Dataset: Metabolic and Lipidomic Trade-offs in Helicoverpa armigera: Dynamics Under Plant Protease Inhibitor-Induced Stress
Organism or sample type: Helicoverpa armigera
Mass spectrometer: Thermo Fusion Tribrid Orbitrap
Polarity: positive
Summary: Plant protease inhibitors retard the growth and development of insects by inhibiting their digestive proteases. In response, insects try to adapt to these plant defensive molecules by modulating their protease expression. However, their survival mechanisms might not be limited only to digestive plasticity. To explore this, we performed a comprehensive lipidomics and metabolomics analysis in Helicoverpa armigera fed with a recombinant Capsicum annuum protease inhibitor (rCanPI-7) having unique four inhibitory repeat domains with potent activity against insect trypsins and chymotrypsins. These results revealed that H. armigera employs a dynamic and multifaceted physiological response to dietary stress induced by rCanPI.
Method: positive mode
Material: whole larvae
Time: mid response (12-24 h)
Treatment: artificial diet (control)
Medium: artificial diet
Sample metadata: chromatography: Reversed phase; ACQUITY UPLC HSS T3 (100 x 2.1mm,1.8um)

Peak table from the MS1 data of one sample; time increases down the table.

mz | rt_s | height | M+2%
487.264 | 78 | 4.8e4 | -
463.244 | 78 | 4.8e4 | -
346.225 | 78 | 4.8e4 | -
721.401 | 78 | 4.5e4 | -
513.300 | 78 | 4.4e4 | -
335.256 | 79 | 1.0e6 | -
502.288 | 79 | 9.2e5 | -
463.254 | 79 | 6.8e5 | 8
544.264 | 79 | 5.6e5 | 5
612.311 | 79 | 2.8e5 | -
526.286 | 79 | 2.2e5 | -
601.274 | 79 | 1.9e5 | -
332.314 | 79 | 1.9e5 | -
469.262 | 79 | 1.5e5 | -
540.244 | 79 | 1.4e5 | -
723.417 | 79 | 1.1e5 | -
407.277 | 79 | 1.1e5 | -
304.262 | 79 | 7.3e4 | -
272.293 | 79 | 7.0e4 | -
863.542 | 79 | 6.9e4 | -
484.278 | 79 | 6.7e4 | -
633.241 | 79 | 6.6e4 | -
564.228 | 79 | 6.5e4 | -
477.278 | 79 | 5.3e4 | -
345.261 | 79 | 4.6e4 | -
390.319 | 79 | 4.3e4 | -
388.303 | 79 | 4.2e4 | -
577.274 | 81 | 8.6e5 | 8
466.290 | 81 | 8.0e5 | -
542.246 | 81 | 2.7e5 | -
663.287 | 81 | 2.7e5 | -
486.293 | 81 | 2.6e5 | -
524.270 | 81 | 2.1e5 | -
360.308 | 81 | 2.0e5 | -
312.251 | 81 | 1.2e5 | -
783.507 | 81 | 1.2e5 | -
447.270 | 81 | 1.1e5 | -
363.191 | 81 | 9.1e4 | -
243.209 | 81 | 7.2e4 | -
878.534 | 81 | 6.3e4 | -
338.266 | 81 | 6.3e4 | -
519.287 | 81 | 6.2e4 | -
351.211 | 81 | 5.4e4 | -
485.330 | 81 | 5.3e4 | -
685.401 | 81 | 4.5e4 | -
338.339 | 81 | 4.4e4 | -
516.305 | 83 | 6.3e5 | -
355.257 | 83 | 4.7e5 | -
307.225 | 83 | 3.6e5 | -
309.240 | 83 | 3.2e5 | -
649.461 | 83 | 3.0e5 | -
261.220 | 83 | 2.8e5 | -
260.257 | 83 | 2.3e5 | -
252.231 | 83 | 2.1e5 | -
330.298 | 83 | 2.1e5 | -
651.478 | 83 | 2.1e5 | -
687.417 | 83 | 2.0e5 | -
450.288 | 83 | 1.9e5 | -
322.272 | 83 | 1.9e5 | -
339.287 | 83 | 1.4e5 | -
647.446 | 83 | 1.3e5 | -
332.277 | 83 | 1.2e5 | -
325.235 | 83 | 1.2e5 | -
362.264 | 83 | 1.1e5 | -
474.258 | 83 | 1.1e5 | -
669.428 | 83 | 8.2e4 | -
511.324 | 83 | 8.1e4 | -
985.687 | 83 | 7.7e4 | -
424.243 | 83 | 7.6e4 | -
566.246 | 83 | 7.3e4 | -
377.239 | 83 | 7.2e4 | -
323.219 | 83 | 6.8e4 | -
437.310 | 83 | 6.7e4 | -
559.263 | 83 | 6.1e4 | -
1007.668 | 83 | 6.0e4 | -
344.242 | 83 | 5.9e4 | -
558.220 | 83 | 5.5e4 | -
270.241 | 83 | 5.4e4 | -
320.285 | 83 | 5.1e4 | -
437.323 | 83 | 4.5e4 | -
878.471 | 83 | 4.3e4 | -
673.459 | 85 | 6.5e5 | 11
359.214 | 85 | 3.9e5 | -
671.443 | 85 | 3.5e5 | -
689.433 | 85 | 2.2e5 | -
409.277 | 85 | 1.9e5 | -
520.298 | 85 | 1.8e5 | -
375.188 | 85 | 1.6e5 | -
347.217 | 85 | 1.4e5 | -
400.340 | 85 | 1.1e5 | -
373.292 | 85 | 9.0e4 | -
1009.684 | 85 | 8.6e4 | -
987.703 | 85 | 7.8e4 | -
495.189 | 85 | 6.0e4 | -
444.365 | 85 | 5.1e4 | -
337.249 | 85 | 5.0e4 | -
358.293 | 87 | 6.5e5 | -
304.298 | 87 | 5.3e5 | -
376.340 | 87 | 3.0e5 | -
413.285 | 87 | 2.9e5 | -
365.227 | 87 | 1.7e5 | -
370.293 | 87 | 1.6e5 | -
454.290 | 87 | 1.4e5 | -
259.204 | 87 | 1.4e5 | -
429.259 | 87 | 1.3e5 | -
427.201 | 87 | 1.1e5 | -
356.361 | 87 | 1.0e5 | -
507.269 | 87 | 1.0e5 | -
357.272 | 87 | 8.0e4 | -
540.265 | 87 | 6.9e4 | -
327.076 | 87 | 6.6e4 | -
695.441 | 87 | 5.8e4 | -
489.258 | 87 | 4.9e4 | -
429.086 | 87 | 4.9e4 | -
443.175 | 87 | 4.6e4 | -
438.268 | 87 | 4.6e4 | -
384.272 | 87 | 4.5e4 | -
421.185 | 87 | 4.3e4 | -
360.272 | 89 | 6.7e4 | -
538.287 | 89 | 4.5e4 | -
351.251 | 90 | 6.3e5 | -
343.257 | 90 | 2.1e5 | -
530.261 | 90 | 8.8e4 | -
391.243 | 92 | 6.3e5 | -
393.257 | 92 | 4.0e5 | -
407.217 | 92 | 4.0e5 | -
514.287 | 92 | 2.1e5 | -
560.329 | 92 | 1.6e5 | -
414.319 | 92 | 1.4e5 | -
496.300 | 92 | 1.3e5 | -
539.237 | 92 | 8.9e4 | -
364.280 | 92 | 6.8e4 | -
365.238 | 92 | 5.3e4 | -
576.303 | 92 | 5.2e4 | -
464.303 | 92 | 4.4e4 | -
396.308 | 94 | 5.7e5 | -
390.355 | 94 | 4.3e5 | -
496.264 | 94 | 4.0e5 | -
333.201 | 94 | 3.2e5 | -
304.282 | 94 | 2.2e5 | -
409.232 | 94 | 1.9e5 | -
450.259 | 94 | 1.7e5 | -
294.212 | 94 | 1.3e5 | -
342.298 | 94 | 1.1e5 | -
354.270 | 94 | 1.1e5 | -
571.285 | 94 | 7.8e4 | -
286.272 | 94 | 7.0e4 | -
342.261 | 94 | 6.5e4 | -
356.277 | 94 | 6.4e4 | -
300.324 | 94 | 6.4e4 | -
288.920 | 94 | 6.0e4 | -
619.282 | 96 | 9.5e5 | -
641.264 | 96 | 2.8e5 | -
324.286 | 96 | 2.6e5 | -
368.311 | 96 | 1.9e5 | -
442.350 | 96 | 1.7e5 | -
635.256 | 96 | 1.1e5 | -
470.345 | 96 | 8.4e4 | -
410.287 | 98 | 3.5e5 | -
381.272 | 98 | 3.2e5 | -
284.293 | 98 | 1.1e5 | -
665.456 | 98 | 5.5e4 | -
555.852 | 98 | 4.4e4 | -
302.293 | 99 | 9.9e5 | -
409.303 | 99 | 5.8e5 | -
564.302 | 99 | 5.5e5 | -
465.270 | 99 | 4.4e5 | -
302.290 | 99 | 3.9e5 | -
852.531 | 99 | 2.8e5 | -
440.334 | 99 | 2.4e5 | -
580.277 | 99 | 1.5e5 | -
851.519 | 99 | 1.2e5 | -
371.196 | 99 | 8.4e4 | -
276.202 | 99 | 6.3e4 | -
544.261 | 101 | 9.7e5 | -
306.277 | 101 | 9.1e5 | -
614.326 | 101 | 8.6e5 | -
302.315 | 101 | 7.5e5 | -
1057.617 | 101 | 4.2e5 | 39
518.286 | 101 | 3.0e5 | -
966.610 | 101 | 3.0e5 | -
521.838 | 101 | 2.9e5 | -
514.840 | 101 | 2.9e5 | -
1118.572 | 101 | 2.4e5 | -
281.245 | 101 | 2.2e5 | -
1044.554 | 101 | 1.9e5 | -
302.285 | 101 | 1.8e5 | -
300.750 | 101 | 1.6e5 | -
1094.549 | 101 | 1.6e5 | 29
834.520 | 101 | 1.5e5 | -
303.869 | 101 | 1.5e5 | -
522.256 | 101 | 1.4e5 | -
560.235 | 101 | 1.3e5 | -
561.278 | 101 | 1.3e5 | -
1114.612 | 101 | 1.2e5 | -
1061.575 | 101 | 1.1e5 | -
799.461 | 101 | 1.1e5 | -
302.328 | 101 | 9.8e4 | -
291.193 | 101 | 9.1e4 | -
467.298 | 101 | 7.1e4 | -
420.241 | 101 | 7.1e4 | -
1031.544 | 101 | 5.5e4 | -
1015.570 | 103 | 1.0e6 | 21
500.310 | 103 | 6.4e5 | -
1039.594 | 103 | 3.8e5 | -
514.230 | 103 | 2.9e5 | -
368.361 | 103 | 2.1e5 | -
288.251 | 103 | 1.5e5 | -
302.321 | 103 | 1.3e5 | -
701.386 | 103 | 1.3e5 | -
1037.552 | 103 | 1.2e5 | -
1136.595 | 103 | 1.1e5 | -
848.559 | 103 | 9.5e4 | -
832.505 | 103 | 9.1e4 | -
279.277 | 103 | 7.9e4 | -
852.477 | 103 | 7.0e4 | -
866.510 | 103 | 5.4e4 | -
518.344 | 105 | 9.8e5 | -
272.293 | 105 | 6.3e5 | -
1072.567 | 105 | 5.8e5 | 21
476.294 | 105 | 3.8e5 | -
973.523 | 105 | 2.8e5 | -
518.357 | 105 | 2.8e5 | -
476.290 | 105 | 2.4e5 | -
340.282 | 105 | 1.5e5 | -
775.592 | 105 | 1.5e5 | -
659.339 | 105 | 1.1e5 | -
349.319 | 105 | 1.0e5 | -
355.282 | 105 | 1.0e5 | -
277.178 | 105 | 8.5e4 | -
476.306 | 105 | 7.8e4 | -
782.565 | 105 | 7.0e4 | -
202.076 | 105 | 4.7e4 | -
476.256 | 107 | 2.9e5 | -
1043.552 | 107 | 2.4e5 | -
786.521 | 107 | 2.0e5 | -
419.238 | 107 | 1.7e5 | -
804.531 | 107 | 9.8e4 | -
536.295 | 107 | 9.8e4 | -
540.277 | 107 | 9.8e4 | -
521.241 | 107 | 8.7e4 | -
263.235 | 107 | 8.2e4 | -
518.387 | 107 | 7.1e4 | -
663.478 | 107 | 6.6e4 | -
336.309 | 107 | 5.8e4 | -
490.287 | 108 | 8.6e5 | 4
422.324 | 108 | 3.7e5 | -
806.547 | 108 | 2.9e5 | -
1019.529 | 108 | 2.6e5 | 28
506.261 | 108 | 2.3e5 | -
426.259 | 108 | 1.6e5 | -
299.304 | 108 | 1.6e5 | -
872.537 | 108 | 1.5e5 | -
946.584 | 108 | 1.3e5 | -
776.595 | 108 | 1.2e5 | -
299.256 | 108 | 1.1e5 | -
476.300 | 108 | 8.7e4 | -
390.261 | 108 | 8.1e4 | -
514.221 | 108 | 7.7e4 | -
1024.640 | 108 | 7.0e4 | -
293.173 | 108 | 7.0e4 | -
984.551 | 108 | 6.4e4 | -
339.248 | 110 | 7.3e5 | -
458.263 | 110 | 4.2e5 | -
445.244 | 110 | 3.6e5 | -
408.392 | 110 | 2.6e5 | -
360.241 | 110 | 2.4e5 | -
528.302 | 110 | 2.2e5 | -
504.269 | 110 | 1.9e5 | -
362.324 | 110 | 1.5e5 | -
896.568 | 110 | 1.2e5 | -
543.312 | 110 | 1.0e5 | -
1041.510 | 110 | 8.8e4 | -
559.277 | 110 | 8.7e4 | -
582.208 | 110 | 8.5e4 | -
882.555 | 110 | 7.0e4 | -
878.537 | 110 | 6.6e4 | -
965.555 | 110 | 6.5e4 | -
358.270 | 110 | 5.5e4 | -
509.284 | 112 | 4.8e5 | -
395.228 | 112 | 3.9e5 | -
344.314 | 112 | 2.9e5 | -
371.324 | 112 | 1.9e5 | -
464.274 | 112 | 1.5e5 | -
600.374 | 112 | 1.1e5 | -
340.246 | 112 | 1.0e5 | -
531.266 | 112 | 9.9e4 | -
437.371 | 112 | 9.8e4 | -
910.573 | 112 | 8.2e4 | -
393.306 | 112 | 7.6e4 | -
268.262 | 112 | 5.7e4 | -
630.384 | 112 | 5.4e4 | -
536.211 | 112 | 4.9e4 | -
673.426 | 112 | 4.5e4 | -
344.277 | 114 | 4.7e5 | -
846.544 | 114 | 3.1e5 | -
328.319 | 114 | 2.6e5 | -
358.329 | 114 | 2.1e5 | -
491.274 | 114 | 1.9e5 | -
608.290 | 114 | 1.6e5 | -
862.539 | 114 | 1.6e5 | -
384.308 | 114 | 1.3e5 | -
477.315 | 114 | 6.4e4 | -
511.324 | 114 | 6.0e4 | -
424.360 | 114 | 5.6e4 | -
555.350 | 114 | 5.3e4 | -
526.311 | 114 | 5.0e4 | -
380.334 | 114 | 4.8e4 | -
784.580 | 114 | 4.5e4 | -
316.283 | 116 | 3.7e5 | -
520.238 | 116 | 2.9e5 | -
488.309 | 116 | 2.4e5 | -
566.243 | 116 | 2.2e5 | -
267.170 | 116 | 1.7e5 | -
832.562 | 116 | 1.6e5 | -
588.225 | 116 | 1.5e5 | -
844.528 | 116 | 1.4e5 | -
340.228 | 116 | 1.3e5 | -
360.272 | 116 | 1.1e5 | -
868.526 | 116 | 9.8e4 | -
395.274 | 116 | 8.5e4 | -
269.209 | 116 | 8.0e4 | -
298.272 | 116 | 6.9e4 | -
401.236 | 116 | 6.8e4 | -
280.262 | 116 | 6.5e4 | -
858.518 | 116 | 4.5e4 | -
556.439 | 116 | 4.4e4 | -
369.272 | 117 | 9.0e5 | -
532.277 | 117 | 5.4e5 | -
812.537 | 117 | 3.4e5 | -
391.254 | 117 | 2.4e5 | -
395.288 | 117 | 1.5e5 | -
969.589 | 117 | 1.5e5 | -
494.342 | 117 | 1.0e5 | -
473.264 | 117 | 9.6e4 | -
490.325 | 117 | 9.4e4 | -
365.227 | 117 | 9.0e4 | -
656.212 | 117 | 8.0e4 | -
886.573 | 117 | 7.3e4 | -
831.551 | 117 | 7.2e4 | -
415.314 | 117 | 7.0e4 | -
1011.635 | 117 | 6.9e4 | -
330.298 | 117 | 6.3e4 | -
828.533 | 117 | 6.2e4 | -
620.433 | 117 | 5.9e4 | -
365.264 | 117 | 4.5e4 | -
884.521 | 117 | 4.5e4 | -
417.222 | 117 | 4.4e4 | -
409.232 | 120 | 1.0e6 | 5
318.298 | 120 | 1.0e6 | -
284.293 | 120 | 6.6e5 | -
476.310 | 120 | 8.6e4 | -
468.386 | 120 | 7.5e4 | -
381.201 | 120 | 7.1e4 | -
550.311 | 120 | 6.8e4 | -
431.253 | 120 | 6.8e4 | -
584.290 | 120 | 6.6e4 | -
326.267 | 120 | 4.6e4 | -
452.274 | 121 | 7.9e5 | -
309.240 | 121 | 7.5e5 | -
371.277 | 121 | 4.4e5 | -
537.300 | 121 | 2.1e5 | -
810.521 | 121 | 1.4e5 | -
415.279 | 121 | 1.4e5 | -
532.345 | 121 | 1.3e5 | -
834.520 | 121 | 1.2e5 | -
269.246 | 121 | 1.1e5 | -
494.304 | 121 | 9.6e4 | -
360.345 | 121 | 8.3e4 | -
553.274 | 121 | 8.2e4 | -
388.303 | 121 | 7.3e4 | -
437.346 | 121 | 7.2e4 | -
576.407 | 121 | 5.9e4 | -
474.256 | 121 | 5.8e4 | -
528.407 | 121 | 5.1e4 | -
330.334 | 121 | 4.4e4 | -
301.139 | 123 | 1.0e6 | -
365.206 | 123 | 5.4e5 | 8
333.180 | 123 | 3.5e5 | 7
291.230 | 123 | 3.2e5 | -
313.271 | 123 | 2.4e5 | 35
317.113 | 123 | 2.2e5 | -
573.300 | 123 | 1.8e5 | -
555.289 | 123 | 1.3e5 | -
341.204 | 123 | 1.2e5 | -
283.280 | 123 | 8.5e4 | -
640.342 | 123 | 7.4e4 | -
577.363 | 123 | 5.5e4 | -
409.191 | 123 | 4.8e4 | -
360.308 | 123 | 4.7e4 | -
454.290 | 125 | 6.1e5 | -
279.157 | 125 | 3.1e5 | -
595.357 | 125 | 1.2e5 | -
305.267 | 125 | 1.0e5 | -
611.424 | 125 | 8.7e4 | -
328.355 | 125 | 8.6e4 | -
339.188 | 125 | 6.3e4 | -
532.381 | 125 | 5.8e4 | -
417.338 | 125 | 5.1e4 | -
227.163 | 125 | 4.4e4 | -
